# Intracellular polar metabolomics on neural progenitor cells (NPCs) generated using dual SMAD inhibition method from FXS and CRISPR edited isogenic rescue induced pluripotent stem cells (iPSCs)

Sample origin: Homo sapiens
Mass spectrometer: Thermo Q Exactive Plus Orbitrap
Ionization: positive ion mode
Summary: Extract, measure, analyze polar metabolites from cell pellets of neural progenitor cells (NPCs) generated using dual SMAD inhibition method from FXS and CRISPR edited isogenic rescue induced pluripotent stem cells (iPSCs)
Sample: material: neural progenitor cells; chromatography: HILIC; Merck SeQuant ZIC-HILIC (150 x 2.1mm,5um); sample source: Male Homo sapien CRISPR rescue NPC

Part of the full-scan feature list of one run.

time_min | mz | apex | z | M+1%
0.67 | 118.092 | 3.6e4 | - | -
0.70 | 196.108 | 5.3e4 | - | -
0.70 | 228.134 | 5.2e4 | - | -
0.70 | 132.056 | 5.0e4 | - | -
0.70 | 214.099 | 4.8e4 | - | -
0.70 | 283.175 | 4.3e4 | - | -
0.70 | 165.077 | 4.0e4 | - | -
0.72 | 184.097 | 4.6e4 | - | -
0.72 | 123.060 | 4.2e4 | - | -
0.72 | 163.133 | 3.7e4 | - | -
0.75 | 91.095 | 6.9e4 | - | -
0.75 | 124.041 | 4.4e4 | - | -
0.77 | 75.058 | 4.7e4 | - | -
0.77 | 192.065 | 4.3e4 | - | -
0.80 | 130.164 | 7.8e4 | - | -
0.80 | 141.051 | 7.0e4 | - | -
0.80 | 232.154 | 6.0e4 | - | -
0.80 | 119.118 | 3.7e4 | - | -
0.82 | 203.103 | 4.4e4 | - | -
0.82 | 196.133 | 4.1e4 | - | -
0.84 | 208.023 | 8.8e4 | - | -
0.84 | 178.132 | 8.6e4 | - | -
0.84 | 100.051 | 5.4e4 | - | -
0.84 | 128.107 | 5.2e4 | - | -
0.84 | 174.076 | 4.8e4 | - | -
0.84 | 156.991 | 4.8e4 | - | -
0.87 | 140.034 | 5.2e4 | - | -
0.87 | 83.050 | 5.1e4 | - | -
0.87 | 160.076 | 5.0e4 | - | -
0.87 | 136.057 | 5.0e4 | - | -
0.87 | 178.108 | 4.3e4 | - | -
0.87 | 243.134 | 3.5e4 | - | -
0.87 | 232.118 | 3.3e4 | - | -
0.89 | 130.154 | 7.7e4 | - | -
0.89 | 219.106 | 4.1e4 | - | -
0.89 | 353.207 | 3.5e4 | - | -
0.92 | 152.057 | 1.4e5 | - | -
0.92 | 131.165 | 4.2e4 | - | -
0.94 | 178.133 | 9.2e4 | - | -
0.94 | 156.065 | 5.5e4 | - | -
0.96 | 268.118 | 6.4e4 | - | -
0.96 | 139.106 | 6.4e4 | - | -
0.96 | 207.088 | 5.7e4 | - | -
0.96 | 241.118 | 5.4e4 | - | -
0.96 | 71.061 | 4.2e4 | - | -
0.99 | 225.123 | 7.7e4 | - | -
0.99 | 409.271 | 4.3e4 | - | -
0.99 | 284.196 | 3.5e4 | - | -
1.01 | 339.373 | 6.0e4 | - | -
1.01 | 168.076 | 5.4e4 | - | -
1.01 | 233.092 | 4.9e4 | - | -
1.01 | 227.139 | 4.4e4 | - | -
1.01 | 239.248 | 3.9e4 | - | -
1.04 | 388.254 | 5.4e4 | - | -
1.04 | 300.201 | 3.5e4 | - | -
1.06 | 118.082 | 1.1e5 | - | -
1.06 | 136.066 | 6.2e4 | - | -
1.06 | 150.066 | 4.7e4 | - | -
1.06 | 124.041 | 4.3e4 | - | -
1.08 | 140.071 | 1.2e5 | - | -
1.08 | 319.072 | 8.1e4 | - | -
1.08 | 75.056 | 5.9e4 | - | -
1.08 | 192.088 | 5.7e4 | - | -
1.08 | 146.165 | 5.5e4 | - | -
1.08 | 388.341 | 5.0e4 | - | -
1.08 | 181.108 | 5.0e4 | - | -
1.08 | 198.112 | 4.0e4 | - | -
1.11 | 192.175 | 1.2e5 | - | -
1.11 | 160.901 | 6.4e4 | - | -
1.11 | 344.227 | 5.1e4 | - | -
1.13 | 189.066 | 6.4e4 | - | -
1.13 | 122.086 | 4.9e4 | - | -
1.13 | 119.035 | 4.6e4 | - | -
1.13 | 214.099 | 4.2e4 | - | -
1.16 | 208.023 | 9.8e4 | - | -
1.16 | 129.055 | 4.9e4 | - | -
1.16 | 165.077 | 4.8e4 | - | -
1.16 | 205.108 | 4.4e4 | - | -
1.18 | 118.082 | 9.8e4 | - | -
1.18 | 206.129 | 5.8e4 | - | -
1.18 | 180.065 | 5.2e4 | - | -
1.20 | 174.076 | 6.2e4 | - | -
1.20 | 142.106 | 5.2e4 | - | -
1.20 | 157.045 | 4.4e4 | - | -
1.20 | 244.083 | 4.3e4 | - | -
1.20 | 233.078 | 4.0e4 | - | -
1.23 | 108.081 | 6.0e4 | - | -
1.23 | 461.181 | 5.7e4 | - | -
1.23 | 161.128 | 4.3e4 | - | -
1.23 | 252.144 | 3.9e4 | - | -
1.25 | 118.091 | 1.2e5 | - | -
1.25 | 196.108 | 5.8e4 | - | -
1.25 | 228.134 | 5.0e4 | - | -
1.25 | 191.048 | 4.9e4 | - | -
1.25 | 156.065 | 4.3e4 | - | -
1.25 | 214.984 | 4.1e4 | - | -
1.25 | 128.107 | 3.7e4 | - | -
1.28 | 97.040 | 5.3e4 | - | -
1.28 | 551.632 | 5.0e4 | - | -
1.30 | 94.045 | 5.4e4 | - | -
1.30 | 196.133 | 5.4e4 | - | -
1.30 | 182.165 | 4.5e4 | - | -
1.32 | 72.081 | 6.6e5 | - | -
1.32 | 268.118 | 6.6e4 | - | -
1.32 | 206.092 | 6.3e4 | - | -
1.32 | 187.144 | 5.4e4 | - | -
1.32 | 163.050 | 4.2e4 | - | -
1.32 | 663.453 | 4.1e4 | - | -
1.35 | 207.157 | 6.4e4 | - | -
1.35 | 236.103 | 5.3e4 | - | -
1.35 | 206.081 | 5.3e4 | - | -
1.35 | 223.165 | 5.3e4 | - | -
1.35 | 239.248 | 5.2e4 | - | -
1.35 | 243.098 | 4.6e4 | - | -
1.35 | 249.123 | 4.4e4 | - | -
1.35 | 150.066 | 4.2e4 | - | -
1.37 | 73.077 | 6.2e5 | - | -
1.37 | 215.158 | 5.4e4 | - | -
1.37 | 235.080 | 4.5e4 | - | -
1.40 | 169.133 | 6.4e4 | - | -
1.40 | 129.139 | 5.8e4 | - | -
1.40 | 137.107 | 5.4e4 | - | -
1.40 | 154.050 | 5.3e4 | - | -
1.40 | 344.227 | 5.1e4 | - | -
1.40 | 388.253 | 4.4e4 | - | -
1.40 | 202.127 | 4.3e4 | - | -
1.40 | 393.297 | 3.8e4 | - | -
1.40 | 184.144 | 3.7e4 | - | -
1.42 | 112.087 | 6.3e5 | - | -
1.42 | 206.154 | 3.3e5 | - | -
1.42 | 150.077 | 2.0e5 | - | -
1.42 | 140.070 | 1.1e5 | - | -
1.42 | 164.057 | 9.0e4 | - | -
1.42 | 178.086 | 7.5e4 | - | -
1.42 | 337.296 | 6.8e4 | - | -
1.42 | 179.093 | 6.7e4 | - | -
1.42 | 214.099 | 6.3e4 | - | -
1.42 | 123.067 | 5.1e4 | - | -
1.42 | 241.118 | 5.0e4 | - | -
1.42 | 146.165 | 5.0e4 | - | -
1.42 | 176.070 | 4.3e4 | - | -
1.42 | 270.097 | 4.3e4 | - | -
1.42 | 116.090 | 3.9e4 | - | -
1.44 | 208.023 | 1.0e5 | - | -
1.44 | 136.067 | 8.6e4 | - | -
1.44 | 127.050 | 6.5e4 | - | -
1.44 | 200.058 | 4.5e4 | - | -
1.44 | 205.108 | 3.9e4 | - | -
1.47 | 139.106 | 6.3e4 | - | -
1.47 | 150.055 | 6.2e4 | - | -
1.47 | 207.113 | 5.5e4 | - | -
1.49 | 140.118 | 6.7e5 | - | -
1.49 | 118.082 | 1.1e5 | - | -
1.49 | 164.070 | 6.0e4 | - | -
1.49 | 83.050 | 5.5e4 | - | -
1.49 | 97.040 | 5.2e4 | - | -
1.49 | 115.123 | 5.1e4 | - | -
1.49 | 213.113 | 4.0e4 | - | -
1.52 | 210.196 | 6.7e4 | - | -
1.52 | 205.097 | 5.6e4 | - | -
1.52 | 200.139 | 4.7e4 | - | -
1.52 | 181.133 | 3.8e4 | - | -
1.54 | 207.124 | 6.3e4 | - | -
1.54 | 174.076 | 5.9e4 | - | -
1.54 | 193.155 | 5.7e4 | - | -
1.54 | 71.061 | 5.6e4 | - | -
1.54 | 119.035 | 5.4e4 | - | -
1.54 | 228.134 | 4.4e4 | - | -
1.54 | 113.090 | 3.6e4 | - | -
1.56 | 127.087 | 4.7e5 | - | -
1.56 | 140.071 | 1.2e5 | - | -
1.56 | 211.180 | 9.8e4 | - | -
1.56 | 176.082 | 5.5e4 | - | -
1.56 | 213.087 | 5.4e4 | - | -
1.56 | 198.112 | 4.4e4 | - | -
1.56 | 243.134 | 4.3e4 | - | -
1.56 | 227.139 | 4.1e4 | - | -
1.59 | 268.119 | 6.2e4 | - | -
1.59 | 319.072 | 5.1e4 | - | -
1.59 | 193.083 | 4.3e4 | - | -
1.61 | 95.061 | 8.2e5 | 1 | 6
1.61 | 97.076 | 4.0e5 | - | -
1.61 | 130.123 | 3.1e5 | - | -
1.61 | 178.116 | 8.3e4 | - | -
1.61 | 177.113 | 8.0e4 | - | -
1.61 | 150.128 | 7.1e4 | - | -
1.61 | 225.087 | 6.4e4 | - | -
1.61 | 135.092 | 6.2e4 | - | -
1.61 | 100.051 | 6.1e4 | - | -
1.61 | 160.076 | 5.0e4 | - | -
1.61 | 234.038 | 4.9e4 | - | -
1.61 | 129.055 | 4.4e4 | - | -
1.61 | 170.092 | 4.2e4 | - | -
1.64 | 115.087 | 6.4e5 | - | -
1.64 | 178.114 | 9.3e4 | - | -
1.64 | 182.190 | 7.1e4 | - | -
1.64 | 136.056 | 7.0e4 | - | -
1.64 | 257.960 | 6.3e4 | - | -
1.64 | 247.051 | 5.5e4 | - | -
1.64 | 141.139 | 5.4e4 | - | -
1.64 | 75.058 | 3.4e4 | - | -
1.66 | 199.217 | 1.5e5 | - | -
1.66 | 178.133 | 1.0e5 | - | -
1.66 | 127.061 | 3.3e4 | - | -
1.68 | 204.138 | 1.1e5 | - | -
1.71 | 222.149 | 6.1e4 | - | -
1.76 | 757.535 | 2.1e5 | - | -
1.76 | 797.529 | 2.0e5 | 1 | 78
1.76 | 222.116 | 1.9e5 | - | -
1.78 | 365.305 | 7.7e5 | - | -
1.78 | 766.560 | 7.1e5 | - | -
1.78 | 775.547 | 6.8e5 | 1 | 59
1.78 | 311.258 | 6.7e5 | - | -
1.78 | 363.289 | 6.0e5 | - | -
1.78 | 816.573 | 5.9e5 | 1 | 50
1.78 | 842.589 | 4.9e5 | 1 | 38
1.78 | 838.558 | 4.5e5 | 1 | 48
1.78 | 605.550 | 4.0e5 | - | -
1.78 | 313.273 | 3.7e5 | - | -
1.78 | 532.355 | 3.7e5 | 1 | 31
1.78 | 818.589 | 3.4e5 | 1 | 52
1.78 | 361.273 | 2.9e5 | - | -
1.78 | 749.531 | 2.8e5 | - | -
1.78 | 764.544 | 2.8e5 | - | -
1.78 | 844.604 | 2.2e5 | - | -
1.78 | 341.305 | 2.0e5 | - | -
1.78 | 864.572 | 1.3e5 | - | -
1.80 | 814.558 | 8.2e5 | 1 | 47
1.80 | 902.574 | 6.1e5 | 1 | 39
1.80 | 575.503 | 4.3e5 | - | -
1.80 | 887.562 | 4.2e5 | 1 | 54
1.80 | 601.519 | 4.0e5 | - | -
1.80 | 370.277 | 3.6e5 | - | -
1.80 | 801.552 | 3.5e5 | 1 | 58
1.80 | 487.297 | 2.9e5 | - | -
1.80 | 786.525 | 2.7e5 | 1 | 47
1.80 | 219.174 | 2.7e5 | - | -
1.80 | 810.528 | 2.3e5 | - | -
1.80 | 599.503 | 2.1e5 | - | -
1.80 | 880.588 | 1.9e5 | - | -
1.80 | 836.543 | 1.5e5 | - | -
1.83 | 762.527 | 7.6e5 | 1 | 53
1.83 | 429.372 | 6.5e5 | - | -
1.83 | 84.507 | 3.5e5 | - | -
1.83 | 747.849 | 3.2e5 | 3 | 117
1.83 | 344.261 | 3.2e5 | - | -
1.83 | 778.574 | 3.2e5 | 1 | 55
1.83 | 708.512 | 2.8e5 | - | -
1.83 | 84.396 | 2.7e5 | - | -
1.83 | 796.583 | 2.4e5 | - | -
1.83 | 545.456 | 2.4e5 | - | -
1.83 | 473.399 | 2.0e5 | - | -
1.83 | 356.261 | 1.2e5 | - | -
1.85 | 654.332 | 7.8e5 | 1 | 39
1.85 | 742.537 | 7.1e5 | 1 | 46
1.85 | 980.679 | 6.8e5 | 2 | 122
1.85 | 703.823 | 6.1e5 | 3 | 97
1.85 | 733.175 | 5.8e5 | 3 | 80
1.85 | 718.499 | 5.6e5 | 3 | 90
1.85 | 718.538 | 5.5e5 | - | -
1.85 | 689.148 | 5.2e5 | 3 | 89
1.85 | 826.587 | 5.1e5 | 2 | 128
1.85 | 834.600 | 4.9e5 | 1 | 57
1.85 | 490.425 | 4.8e5 | - | -
1.85 | 637.305 | 4.6e5 | - | -
1.85 | 762.860 | 3.8e5 | 3 | 69
1.85 | 81.505 | 3.7e5 | - | -
1.85 | 804.574 | 3.6e5 | 2 | 124
1.85 | 728.557 | 3.3e5 | - | -
1.85 | 740.521 | 3.2e5 | - | -
1.85 | 674.474 | 3.1e5 | 3 | 127
1.85 | 783.063 | 3.1e5 | - | -
1.85 | 794.568 | 3.0e5 | 1 | 49
1.85 | 780.589 | 2.4e5 | - | -
1.85 | 700.526 | 2.1e5 | - | -
1.85 | 832.583 | 2.1e5 | 1 | 59
1.85 | 792.210 | 2.0e5 | - | -
1.85 | 936.146 | 1.8e5 | - | -
1.85 | 791.623 | 1.6e5 | - | -
1.85 | 90.290 | 1.4e5 | - | -
1.85 | 862.630 | 1.3e5 | - | -
1.88 | 87.511 | 8.0e5 | - | -
1.88 | 770.604 | 7.3e5 | 1 | 47
1.88 | 780.552 | 6.1e5 | 1 | 55
1.88 | 796.619 | 6.0e5 | 1 | 54
1.88 | 794.604 | 5.5e5 | 1 | 57
1.88 | 768.589 | 4.9e5 | 1 | 61
1.88 | 806.570 | 3.4e5 | 1 | 59
1.88 | 98.985 | 3.3e5 | - | -
1.88 | 338.341 | 3.2e5 | - | -
1.88 | 371.101 | 3.0e5 | - | -
1.88 | 466.175 | 2.3e5 | - | -
1.88 | 628.194 | 2.1e5 | - | -
1.88 | 90.066 | 2.1e5 | - | -
1.88 | 702.213 | 2.0e5 | 3 | 151
1.88 | 433.331 | 1.7e5 | - | -
1.88 | 772.583 | 1.6e5 | - | -
1.88 | 86.952 | 1.6e5 | - | -
1.88 | 89.842 | 1.4e5 | - | -
1.88 | 82.956 | 1.2e5 | - | -
1.90 | 81.506 | 5.6e5 | - | -
1.90 | 84.397 | 5.5e5 | - | -
1.90 | 125.000 | 4.4e5 | - | -
1.90 | 87.398 | 4.1e5 | - | -
1.90 | 754.537 | 4.0e5 | - | -
1.90 | 728.522 | 3.9e5 | 1 | 40
1.90 | 300.198 | 3.7e5 | - | -
1.90 | 84.284 | 3.1e5 | - | -
1.90 | 81.170 | 2.2e5 | - | -
1.90 | 78.504 | 1.7e5 | - | -
1.90 | 554.175 | 1.6e5 | - | -
1.90 | 190.144 | 1.6e5 | - | -
1.90 | 692.558 | 1.6e5 | - | -
1.90 | 84.061 | 1.3e5 | - | -
1.90 | 140.011 | 1.2e5 | - | -
1.90 | 777.200 | 1.2e5 | 3 | 191
1.92 | 449.312 | 3.6e5 | - | -
1.92 | 81.393 | 3.3e5 | - | -
1.92 | 352.321 | 3.3e5 | - | -
1.92 | 81.618 | 2.6e5 | - | -
1.92 | 727.476 | 2.2e5 | - | -
1.92 | 743.577 | 1.9e5 | - | -
1.92 | 532.384 | 1.9e5 | - | -
1.92 | 878.573 | 1.4e5 | - | -
1.95 | 776.580 | 5.7e5 | 1 | 44
1.95 | 488.358 | 5.1e5 | - | -
1.95 | 293.191 | 3.2e5 | - | -
1.95 | 378.212 | 3.0e5 | - | -
1.95 | 237.112 | 2.7e5 | - | -
1.95 | 421.317 | 2.3e5 | - | -
1.95 | 383.279 | 2.0e5 | - | -
1.97 | 716.558 | 3.7e5 | 1 | 70
1.97 | 318.191 | 3.0e5 | - | -
1.97 | 678.506 | 2.5e5 | 1 | 69
1.97 | 291.253 | 2.5e5 | - | -
1.97 | 330.227 | 2.2e5 | - | -
1.97 | 362.217 | 1.8e5 | - | -
1.99 | 369.169 | 3.9e5 | - | -
1.99 | 95.086 | 3.3e5 | - | -
1.99 | 227.128 | 2.2e5 | - | -
1.99 | 338.142 | 1.6e5 | - | -
2.02 | 119.049 | 7.6e5 | - | -
2.02 | 118.065 | 6.2e5 | - | -
2.02 | 97.065 | 5.2e5 | - | -
2.02 | 109.101 | 4.7e5 | - | -
2.02 | 195.138 | 4.5e5 | - | -
2.02 | 209.060 | 4.4e5 | - | -
2.02 | 281.102 | 3.9e5 | - | -
2.02 | 111.081 | 3.8e5 | - | -
2.02 | 225.148 | 2.9e5 | - | -
2.02 | 121.101 | 2.8e5 | - | -
2.02 | 119.086 | 2.3e5 | - | -
2.02 | 719.542 | 2.3e5 | - | -
2.02 | 99.044 | 2.2e5 | - | -
2.02 | 334.186 | 2.1e5 | - | -
2.02 | 460.269 | 2.1e5 | - | -
2.02 | 209.154 | 1.9e5 | - | -
2.02 | 101.060 | 1.7e5 | - | -
2.04 | 123.081 | 8.2e5 | - | -
2.04 | 316.212 | 7.2e5 | - | -
2.04 | 255.159 | 5.5e5 | - | -
2.04 | 403.175 | 3.4e5 | - | -
2.04 | 123.117 | 3.2e5 | - | -
2.04 | 165.091 | 3.0e5 | - | -
2.04 | 228.196 | 2.4e5 | - | -
2.04 | 137.096 | 2.4e5 | - | -
2.04 | 113.060 | 2.3e5 | - | -
2.04 | 211.133 | 2.0e5 | - | -
2.07 | 210.170 | 7.3e5 | - | -
2.07 | 675.543 | 4.6e5 | - | -
2.07 | 254.196 | 4.5e5 | - | -
2.07 | 205.155 | 4.3e5 | - | -
2.07 | 298.186 | 4.2e5 | - | -
2.07 | 721.470 | 3.7e5 | - | -
2.07 | 237.133 | 3.6e5 | - | -
2.07 | 401.159 | 3.4e5 | - | -
2.07 | 181.122 | 2.5e5 | - | -
2.09 | 790.621 | 7.1e5 | - | -
2.09 | 165.112 | 6.5e5 | - | -
2.09 | 619.377 | 4.8e5 | - | -
2.09 | 331.205 | 4.6e5 | - | -
2.11 | 480.308 | 8.2e5 | - | -
2.11 | 241.164 | 7.4e5 | - | -
2.11 | 77.157 | 7.2e5 | - | -
2.11 | 79.602 | 7.2e5 | - | -
2.11 | 89.060 | 6.9e5 | - | -
2.11 | 502.292 | 6.8e5 | - | -
2.11 | 84.494 | 6.6e5 | - | -
2.11 | 82.048 | 5.9e5 | - | -
2.11 | 533.341 | 5.5e5 | - | -
2.11 | 555.353 | 5.1e5 | - | -
2.11 | 720.589 | 4.9e5 | 1 | 37
2.11 | 74.766 | 3.7e5 | - | -
2.11 | 464.313 | 3.4e5 | - | -
2.11 | 641.390 | 2.9e5 | - | -
2.11 | 78.175 | 2.8e5 | - | -
2.14 | 79.659 | 8.3e5 | - | -
2.14 | 84.551 | 8.1e5 | - | -
2.14 | 77.213 | 8.0e5 | - | -
2.14 | 522.320 | 8.0e5 | - | -
